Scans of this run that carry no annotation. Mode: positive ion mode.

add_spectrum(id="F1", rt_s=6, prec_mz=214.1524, Mz=[58.0663, 70.0644, 81.0677, 84.0777, 85.0368, 88.1102, 89.1129, 98.9680, 101.1031, 102.0889, 113.0282, 127.0309, 127.0806, 128.0835, 130.0911, 131.0766, 140.9937, 155.0746, 158.0199, 172.0987, 172.1079, 172.1359, 172.9798, 173.1182, 179.0971, 196.0967, 197.0837, 197.1181], y=[2, 5, 2, 4, 20, 6, 4, 2, 4, 3, 47, 3, 49, 3, 5, 4, 4, 42, 3, 5, 3, 7, 3, 3, 3, 3, 3, 100])

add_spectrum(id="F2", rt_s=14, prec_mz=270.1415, Mz=[59.0615, 84.0765, 85.0396, 88.1086, 99.0757, 100.1086, 102.0893, 115.0823, 127.0419, 127.0794, 141.0609, 169.0534, 169.0893, 170.1557, 183.0695, 183.1066, 183.1364, 198.1469, 209.9590, 210.1544, 211.0928, 228.0887, 228.1240, 235.1217, 253.1064, 253.1288, 253.1709, 253.2071], y=[41, 38, 28, 92, 55, 26, 48, 20, 19, 68, 45, 20, 62, 20, 31, 28, 20, 56, 30, 22, 33, 46, 100, 23, 99, 42, 90, 36])

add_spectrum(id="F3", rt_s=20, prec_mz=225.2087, Mz=[60.0831, 82.9471, 88.1135, 102.1280, 104.9907, 123.0453, 141.0994, 148.0401, 149.0252, 150.0260, 151.0261, 151.0523, 162.0616, 165.0146, 165.0900, 166.0501, 166.0857, 179.0520, 179.1093, 183.0886, 183.1120, 189.0877, 207.0435, 207.0742, 207.0975, 207.1137, 208.0145, 225.2085], y=[5, 3, 20, 100, 5, 5, 3, 3, 4, 3, 5, 5, 4, 4, 6, 3, 4, 3, 5, 2, 3, 3, 9, 3, 4, 3, 3, 23])

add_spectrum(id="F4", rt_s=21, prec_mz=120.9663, Mz=[53.0047, 61.0395, 61.0660, 67.9869, 79.0740, 79.9898, 103.1098, 120.9633], y=[5, 27, 100, 1, 8, 4, 15, 57])

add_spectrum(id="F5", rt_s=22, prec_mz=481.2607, Mz=[120.9660, 136.9401, 202.9689, 218.9429, 234.9166, 284.9721, 300.9457, 316.9202, 382.9503, 398.9220], y=[2, 100, 6, 74, 21, 9, 70, 79, 15, 13])

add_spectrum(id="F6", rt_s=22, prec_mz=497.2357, Mz=[136.9403, 202.9657, 218.9428, 234.9172, 300.9472, 316.9206, 332.8938, 398.9234, 414.8966, 497.2339], y=[100, 1, 67, 46, 30, 88, 21, 30, 8, 89])

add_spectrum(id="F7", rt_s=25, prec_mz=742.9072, Mz=[136.9394, 202.9667, 218.9426, 234.9169, 284.9720, 292.8746, 300.9454, 316.9190, 382.9476, 398.9223, 414.8963, 448.8084, 448.9844, 464.7837, 464.9505, 480.9268, 496.8827, 496.9030, 546.7793, 546.9510, 546.9764, 562.7524, 562.9270, 578.9000, 644.7689, 644.9323, 660.9094, 742.9068], y=[12, 2, 19, 6, 9, 5, 43, 29, 12, 13, 4, 2, 2, 2, 28, 36, 2, 4, 3, 9, 1, 1, 58, 30, 2, 23, 3, 100])

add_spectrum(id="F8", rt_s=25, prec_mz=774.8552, Mz=[136.9390, 176.8791, 218.9432, 234.9158, 300.9481, 316.9188, 332.8941, 382.9471, 398.9240, 414.8958, 430.8695, 431.0145, 438.8679, 480.9239, 496.8991, 512.8692, 578.8023, 578.9030, 594.8743, 594.9114, 610.8472, 616.7161, 676.8746, 692.8632, 714.7909, 714.8685, 714.9244, 774.8488], y=[9, 1, 14, 14, 13, 50, 10, 2, 16, 13, 1, 1, 1, 22, 41, 9, 2, 32, 40, 1, 6, 1, 23, 1, 2, 1, 1, 100])

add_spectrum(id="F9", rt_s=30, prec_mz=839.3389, Mz=[425.1348, 453.1654, 839.3362], y=[43, 100, 12])

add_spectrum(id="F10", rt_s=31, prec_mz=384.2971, Mz=[59.0509, 59.0588, 85.1034, 88.1145, 89.0583, 89.0640, 102.1256, 117.0905, 129.1284, 133.0818, 173.1497, 177.1110, 217.1758, 221.1353, 233.1831, 247.1255, 283.1584, 283.1813, 288.9412, 313.2536, 331.1832, 331.2661, 349.2082, 349.2700, 367.1910, 367.2163, 367.2658, 384.2961], y=[2, 2, 4, 7, 4, 5, 4, 5, 2, 8, 8, 9, 4, 3, 3, 3, 5, 6, 3, 3, 2, 2, 5, 3, 3, 5, 98, 100])

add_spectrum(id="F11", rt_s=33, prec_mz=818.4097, Mz=[105.0708, 119.0856, 135.0801, 267.1217, 281.1376, 295.1184, 387.1801, 397.1976, 404.2052, 415.2102, 432.2365, 818.4069], y=[1, 11, 3, 2, 5, 2, 27, 1, 16, 100, 49, 27])

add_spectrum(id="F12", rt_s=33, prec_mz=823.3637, Mz=[409.1592, 437.1914, 453.1651, 726.4510, 823.3611], y=[25, 100, 2, 1, 30])

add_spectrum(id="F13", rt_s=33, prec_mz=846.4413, Mz=[119.0854, 135.0802, 147.0646, 281.1376, 295.1170, 397.1995, 413.8915, 415.2087, 432.2355, 846.4363], y=[15, 6, 1, 13, 4, 4, 1, 100, 50, 18])

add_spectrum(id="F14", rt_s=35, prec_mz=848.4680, Mz=[119.0856, 120.0889, 135.0801, 136.0831, 281.1379, 282.1408, 283.1426, 295.1178, 296.1197, 397.1978, 398.2025, 415.2113, 416.2151, 417.2177, 432.2373, 433.2414, 434.2439], y=[16, 7, 4, 2, 6, 5, 2, 2, 1, 1, 2, 69, 100, 66, 35, 50, 35])

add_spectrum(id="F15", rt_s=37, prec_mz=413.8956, Mz=[88.1148, 107.0846, 119.0885, 129.0533, 133.0632, 151.0713, 279.1285, 280.1302, 353.9487, 397.1985], y=[100, 30, 70, 27, 36, 24, 24, 32, 27, 10])

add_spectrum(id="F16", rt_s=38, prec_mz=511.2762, Mz=[96.9230, 97.0763, 119.0824, 133.0877, 177.1127, 332.1376, 392.7550, 422.3106, 437.1928, 440.3219, 451.1814, 451.7072, 453.1665, 462.8216, 471.3399, 476.3506, 494.3504, 503.2997, 511.2745], y=[2, 38, 1, 2, 2, 1, 3, 1, 19, 3, 7, 2, 100, 6, 13, 3, 1, 1, 48])

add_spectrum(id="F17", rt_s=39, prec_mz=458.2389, Mz=[88.1135, 102.1284, 107.0862, 115.0593, 117.0710, 119.0842, 120.0928, 133.0623, 135.0819, 201.0507, 274.2228, 279.2403, 307.1312, 337.9823, 395.2915, 405.3227, 413.1947, 423.2683, 423.2923, 423.3206, 441.2054, 441.2890, 441.3472], y=[5, 4, 2, 1, 1, 37, 2, 4, 6, 1, 1, 3, 8, 2, 4, 4, 4, 4, 4, 4, 100, 10, 8])

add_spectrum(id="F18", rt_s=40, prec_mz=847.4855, Mz=[119.0857, 120.0890, 135.0804, 136.0836, 281.1378, 282.1413, 295.1168, 296.1205, 397.1996, 398.2038, 415.2097, 416.2142, 432.2361, 433.2408], y=[16, 5, 5, 1, 10, 5, 3, 1, 2, 2, 100, 95, 44, 44])

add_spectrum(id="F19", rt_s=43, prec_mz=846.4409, Mz=[119.0861, 135.0808, 281.1388, 295.1177, 397.2010, 413.8906, 415.2104, 432.2372, 846.4390], y=[12, 4, 9, 3, 3, 1, 100, 40, 16])

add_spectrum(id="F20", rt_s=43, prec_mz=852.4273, Mz=[437.1924, 438.1969], y=[100, 100])

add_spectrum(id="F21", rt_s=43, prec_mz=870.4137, Mz=[453.1654, 454.1696, 455.1679, 456.1700], y=[20, 40, 100, 80])

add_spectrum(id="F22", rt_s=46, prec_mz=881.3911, Mz=[437.1897, 453.1656, 467.1818, 881.3816], y=[1, 19, 100, 20])

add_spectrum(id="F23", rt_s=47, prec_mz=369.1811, Mz=[55.0578, 83.0515, 133.0633, 147.1170, 173.0945, 175.0166, 196.1704, 213.1981, 219.1006, 227.0489, 257.0602, 309.1861, 309.2062, 313.1197, 352.2793, 369.1824], y=[2, 9, 1, 1, 2, 8, 2, 1, 1, 2, 12, 2, 1, 100, 2, 79])

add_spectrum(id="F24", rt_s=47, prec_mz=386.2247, Mz=[83.0512, 133.0662, 145.1014, 173.0982, 175.0157, 201.1271, 227.0467, 257.0577, 313.1204, 369.1832], y=[7, 2, 2, 1, 4, 1, 3, 10, 93, 100])

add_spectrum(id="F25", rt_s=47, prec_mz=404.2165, Mz=[105.0707, 175.0165, 227.0459, 231.0773, 275.0687, 331.1313, 369.2053, 387.1932, 404.2169], y=[1, 16, 1, 3, 7, 60, 1, 100, 11])

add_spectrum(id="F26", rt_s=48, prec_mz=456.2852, Mz=[59.0646, 88.1137, 119.0897, 133.0866, 201.1930, 327.2023, 375.3321, 397.2001, 439.3313, 454.7031, 454.7142, 456.2864], y=[2, 52, 1, 1, 1, 3, 1, 2, 8, 1, 1, 100])

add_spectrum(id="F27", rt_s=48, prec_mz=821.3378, Mz=[407.1379, 407.1816, 435.1574, 437.1936, 453.1672, 761.3035], y=[11, 56, 2, 79, 100, 1])

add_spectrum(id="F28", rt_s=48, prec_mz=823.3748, Mz=[407.1346, 407.1818, 408.1461, 408.1880, 409.1706, 409.2558, 437.1942, 438.1977, 439.2013, 453.1680, 454.1721, 455.1692, 726.5758, 823.3712], y=[1, 3, 2, 4, 33, 1, 100, 6, 4, 10, 6, 13, 1, 68])

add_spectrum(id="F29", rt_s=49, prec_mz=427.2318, Mz=[59.0622, 88.1157, 89.0601, 119.0887, 133.0858, 177.1088, 195.1132, 262.9773, 283.1734, 284.1849, 307.1850, 340.2095, 344.9814, 344.9929, 348.7133, 367.2556, 374.2782, 409.1958, 409.3080, 410.3037, 410.3196, 418.7941, 427.2346], y=[23, 1, 1, 1, 1, 1, 1, 3, 2, 2, 1, 5, 2, 2, 1, 1, 1, 2, 1, 3, 4, 1, 100])

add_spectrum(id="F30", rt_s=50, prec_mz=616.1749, Mz=[133.0874, 177.1105, 230.2497, 459.2674, 459.2899, 498.1428, 543.1432, 557.1602, 599.4294, 616.1732], y=[1, 1, 1, 1, 1, 1, 1, 11, 2, 100])

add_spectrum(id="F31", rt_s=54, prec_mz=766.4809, Mz=[119.0845, 281.1332, 295.1168, 299.2361, 317.2414, 352.1749, 352.2843, 370.3024, 415.2095, 423.1510, 423.1674, 424.1487, 424.1680, 432.2350, 432.2553, 437.1822, 438.1964, 451.3365, 453.1649, 454.1694, 479.2347, 618.1843, 619.1970, 641.4843, 662.2727, 706.2025, 706.2287, 730.3981], y=[16, 8, 3, 4, 10, 4, 46, 7, 100, 8, 5, 6, 7, 21, 3, 6, 13, 3, 21, 28, 4, 4, 8, 19, 15, 12, 9, 4])

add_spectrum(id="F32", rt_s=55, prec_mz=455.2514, Mz=[59.0634, 88.1131, 119.0887, 335.1884, 337.2008, 455.2523], y=[21, 1, 1, 2, 1, 100])

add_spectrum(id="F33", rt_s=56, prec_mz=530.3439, Mz=[59.0615, 74.0973, 88.1134, 102.1273, 104.1094, 115.0861, 116.1089, 116.1450, 119.0882, 132.1414, 133.0904, 184.0724, 261.1108, 327.2016, 369.1355, 372.2253, 373.2163, 409.1734, 410.1837, 473.1453, 474.1498, 512.3039, 513.3837, 513.4011, 530.3419], y=[1, 2, 16, 1, 1, 1, 2, 1, 1, 2, 2, 5, 1, 1, 1, 1, 1, 1, 1, 1, 10, 2, 3, 2, 100])

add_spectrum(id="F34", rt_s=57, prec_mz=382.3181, Mz=[71.0890, 72.0815, 85.1022, 88.1141, 89.0609, 89.0758, 98.9827, 102.1289, 119.0851, 127.0939, 133.0632, 133.0746, 133.0892, 134.0745, 177.1110, 195.1256, 215.1945, 217.9633, 221.1348, 239.1508, 295.1987, 329.2486, 347.2535, 364.2872, 364.3209, 365.2415, 365.2881, 382.3153], y=[8, 2, 4, 9, 8, 1, 1, 2, 2, 2, 1, 3, 8, 2, 8, 3, 6, 2, 2, 31, 2, 2, 2, 1, 2, 3, 100, 89])

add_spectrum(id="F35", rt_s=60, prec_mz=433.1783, Mz=[59.0519, 107.0842, 119.0861, 120.0884, 129.0533, 130.0613, 133.0630, 134.0675, 135.0790, 136.0843, 175.1316, 264.1326, 281.1356, 282.1399, 388.1897, 392.1638, 397.3135, 415.2067, 416.2134, 416.3028, 424.8252], y=[1, 3, 31, 13, 2, 2, 3, 2, 11, 5, 1, 1, 5, 7, 2, 2, 1, 2, 100, 3, 1])

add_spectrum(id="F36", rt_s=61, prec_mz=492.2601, Mz=[59.0627, 88.1143, 102.1288, 104.1058, 119.0886, 124.9984, 175.1108, 184.0714, 214.1600, 251.0442, 307.1124, 341.2021, 363.1707, 419.2351, 421.3060, 433.2177, 439.3068, 474.2892, 475.2178, 475.2403, 475.2911, 475.3389], y=[9, 69, 23, 18, 3, 4, 3, 49, 4, 30, 30, 5, 56, 56, 8, 19, 16, 30, 6, 37, 100, 28])

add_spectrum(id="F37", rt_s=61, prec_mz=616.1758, Mz=[89.0619, 133.0863, 177.1103, 221.1373, 273.2391, 459.2766, 498.1489, 557.1622, 599.4363, 616.1749], y=[1, 1, 1, 1, 1, 2, 1, 11, 8, 100])

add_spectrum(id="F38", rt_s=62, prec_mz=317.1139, Mz=[57.0740, 71.0866, 88.1133, 95.0866, 98.9746, 109.1017, 111.1196, 121.0944, 142.1305, 164.1522, 165.1262, 176.1533, 180.1830, 196.9153, 196.9526, 214.9553, 236.2470, 246.2293, 256.8849, 256.9381, 256.9641, 257.1701, 264.2432, 281.2509, 282.2482, 299.2653, 300.2599, 317.1151], y=[1, 1, 1, 1, 2, 1, 1, 1, 2, 1, 2, 1, 1, 2, 2, 2, 1, 2, 1, 2, 16, 1, 4, 1, 26, 1, 12, 100])

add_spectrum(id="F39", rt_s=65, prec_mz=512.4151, Mz=[89.0628, 89.0806, 97.0777, 100.1137, 104.1102, 116.1067, 133.0850, 177.1119, 184.0729, 200.2395, 239.1462, 274.2704, 283.1783, 301.1279, 327.1707, 327.2003, 327.2285, 327.2792, 435.2548, 452.1552, 452.2895, 454.2863, 494.2549, 494.3035, 494.3274, 495.3868, 510.7830, 512.4137], y=[4, 1, 1, 1, 2, 2, 8, 2, 11, 1, 3, 2, 3, 1, 1, 31, 1, 1, 2, 1, 1, 1, 1, 1, 2, 11, 2, 100])

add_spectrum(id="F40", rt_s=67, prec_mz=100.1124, Mz=[53.0421, 55.0574, 55.0824, 58.0688, 81.0717, 83.0870, 100.1137], y=[4, 94, 1, 2, 1, 83, 100])

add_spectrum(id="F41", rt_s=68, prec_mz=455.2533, Mz=[59.0632, 88.1104, 100.1110, 177.1434, 240.1533, 337.2098, 395.1327, 395.1796, 455.2562], y=[61, 1, 1, 1, 1, 1, 1, 3, 100])

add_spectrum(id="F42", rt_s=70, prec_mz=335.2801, Mz=[57.0715, 65.0404, 89.0577, 117.0671, 119.0877, 121.0993, 133.0642, 133.0841, 149.0240, 149.0416, 185.1380, 195.1105, 195.1261, 210.0978, 236.1428, 275.1909], y=[17, 4, 24, 12, 18, 25, 13, 61, 100, 20, 15, 35, 77, 32, 17, 18])

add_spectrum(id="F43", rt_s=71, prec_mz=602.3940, Mz=[104.1073, 184.0721, 526.3260, 544.3365, 602.3896], y=[2, 14, 6, 100, 14])

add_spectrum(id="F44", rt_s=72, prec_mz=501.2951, Mz=[59.0629, 119.0920, 283.1661, 380.9412, 381.1768, 419.1734, 441.2369, 441.3333, 456.2441, 470.7487, 501.2925], y=[15, 1, 1, 2, 2, 2, 1, 3, 2, 1, 100])

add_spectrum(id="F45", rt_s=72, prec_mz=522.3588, Mz=[86.0978, 104.1084, 105.1114, 125.0004, 184.0737, 185.0762, 186.0777, 504.3360, 520.6837], y=[4, 15, 6, 6, 100, 46, 31, 49, 3])

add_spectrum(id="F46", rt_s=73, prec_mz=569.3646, Mz=[86.0981, 104.1078, 105.1108, 124.9995, 184.0735, 185.0762, 551.3337, 567.5295], y=[3, 19, 4, 6, 100, 24, 59, 4])

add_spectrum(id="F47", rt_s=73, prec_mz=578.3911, Mz=[104.1082, 184.0731, 502.3286, 520.3386, 578.3914], y=[2, 15, 6, 100, 16])

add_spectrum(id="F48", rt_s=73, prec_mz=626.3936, Mz=[104.1080, 184.0724, 544.3247, 550.3284, 566.3127, 568.3372, 626.3873], y=[3, 9, 2, 6, 2, 100, 12])

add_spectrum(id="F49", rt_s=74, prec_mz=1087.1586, Mz=[184.0723, 483.2433, 507.2343, 508.2447, 520.3384, 526.3348, 542.3196, 543.3254, 544.3403, 566.3287, 567.3235, 568.3394, 590.3190, 827.4973, 1039.6666, 1040.6583, 1062.6581, 1063.6667, 1064.6388, 1064.6738, 1083.6655, 1085.6204, 1085.6525, 1087.1549], y=[1, 1, 1, 1, 1, 1, 3, 2, 3, 3, 2, 1, 1, 1, 1, 1, 2, 3, 1, 3, 1, 2, 4, 100])

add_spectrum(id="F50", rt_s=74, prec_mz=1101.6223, Mz=[499.2153, 523.2238, 542.3140, 558.2933, 566.3092, 582.2926, 1101.6246], y=[1, 1, 1, 12, 1, 12, 100])

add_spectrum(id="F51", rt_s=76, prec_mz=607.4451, Mz=[104.1076, 184.0727, 502.3276, 520.3386, 548.2267, 607.4400], y=[2, 10, 5, 100, 4, 4])

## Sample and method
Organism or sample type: Rattus norvegicus
Method: RP LC-QTOF
Material: plasma
Treatment: 8 weeks exercise training
Sex: Female
Strain: high responder to training (HRT)
Time: 106 week of age
Dataset: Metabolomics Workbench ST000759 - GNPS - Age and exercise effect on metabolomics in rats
